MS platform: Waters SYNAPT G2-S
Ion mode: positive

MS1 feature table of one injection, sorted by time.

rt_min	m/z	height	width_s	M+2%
14.38	589.203	5.3e2	3	-
14.38	485.199	4.9e2	8	-
14.38	719.331	4.8e2	4	-
14.38	796.395	4.5e2	2	-
14.38	726.361	6.5e2	3	-
14.38	686.236	4.7e2	25	-
14.38	849.413	4.4e2	3	-
14.38	241.269	4.3e2	7	-
14.39	733.362	4.2e2	3	-
14.40	409.176	6.9e2	8	-
14.40	813.402	6.0e2	2	-
14.40	326.372	4.6e2	6	-
14.40	270.141	4.6e2	4	-
14.40	470.128	4.7e2	3	-
14.40	545.217	4.5e2	3	-
14.40	462.183	6.2e2	29	-
14.40	359.119	5.9e2	7	-
14.40	648.283	5.0e2	7	-
14.41	329.103	8.3e2	4	-
14.41	603.281	5.1e2	2	-
14.41	675.313	4.7e2	4	-
14.41	657.313	4.5e2	3	-
14.41	725.347	4.3e2	3	-
14.41	834.228	4.2e2	5	-
14.42	577.244	7.0e2	13	-
14.42	856.372	5.0e2	2	-
14.42	486.184	4.2e2	3	-
14.42	768.108	7.8e2	3	-
14.42	887.427	6.7e2	3	-
14.42	362.364	5.4e2	6	-
14.42	687.289	5.2e2	3	-
14.42	776.099	5.1e2	4	-
14.42	789.393	4.8e2	3	-
14.42	636.302	4.6e2	2	-
14.42	556.250	4.2e2	1	-
14.43	686.191	5.6e2	17	-
14.43	428.030	5.0e2	5	-
14.43	502.193	4.2e2	3	-
14.43	537.262	7.5e2	6	-
14.43	785.331	6.8e2	5	-
14.43	467.227	5.5e2	12	-
14.43	723.357	4.4e2	3	-
14.43	599.227	4.2e2	7	-
14.43	741.298	5.5e2	11	-
14.43	675.304	5.4e2	5	-
14.43	557.224	5.1e2	1	-
14.43	573.227	4.9e2	4	-
14.44	324.150	4.7e2	6	-
14.44	881.442	6.6e2	4	-
14.44	417.164	6.1e2	2	-
14.44	816.384	5.2e2	4	-
14.45	685.189	6.2e2	5	-
14.45	616.252	5.5e2	28	-
14.45	489.197	4.7e2	19	-
14.45	775.598	8.0e2	7	-
14.45	635.299	6.6e2	15	-
14.45	746.354	6.5e2	2	-
14.45	856.363	4.5e2	6	-
14.46	675.311	7.2e2	5	-
14.46	156.960	5.6e2	14	-
14.46	761.206	4.3e2	7	-
14.49	834.221	4.3e2	4	-
14.49	397.135	4.3e2	4	-
14.50	286.306	4.6e2	9	-
14.50	349.324	4.2e2	6	-
14.51	537.255	4.9e2	4	-
14.51	520.232	4.4e2	8	-
14.51	180.100	5.7e2	12	-
14.51	937.460	5.7e2	2	-
14.51	525.887	5.1e2	3	-
14.51	462.201	5.0e2	2	-
14.51	778.089	4.4e2	3	-
14.51	564.255	6.8e2	2	-
14.51	563.935	4.4e2	3	-
14.52	307.124	8.6e2	15	-
14.52	158.949	5.7e2	22	-
14.52	778.381	6.7e2	2	-
14.52	551.248	5.3e2	11	-
14.52	486.183	4.9e2	9	-
14.52	324.144	4.8e2	5	-
14.52	702.311	4.8e2	8	-
14.52	241.269	4.2e2	5	-
14.53	739.374	6.6e2	2	-
14.53	728.357	5.9e2	3	-
14.53	374.137	5.2e2	8	-
14.53	746.337	4.4e2	2	-
14.53	777.371	4.3e2	3	-
14.53	764.367	6.8e2	2	-
14.53	648.286	6.1e2	2	-
14.53	280.114	5.9e2	23	-
14.53	772.342	5.6e2	8	-
14.54	544.914	6.8e2	4	-
14.54	556.234	5.4e2	15	-
14.54	652.316	5.1e2	2	-
14.54	834.225	4.3e2	5	-
14.54	821.399	6.6e2	2	-
14.54	395.184	5.1e2	3	-
14.54	801.303	4.4e2	2	-
14.54	493.226	7.6e2	9	-
14.54	524.220	6.8e2	2	-
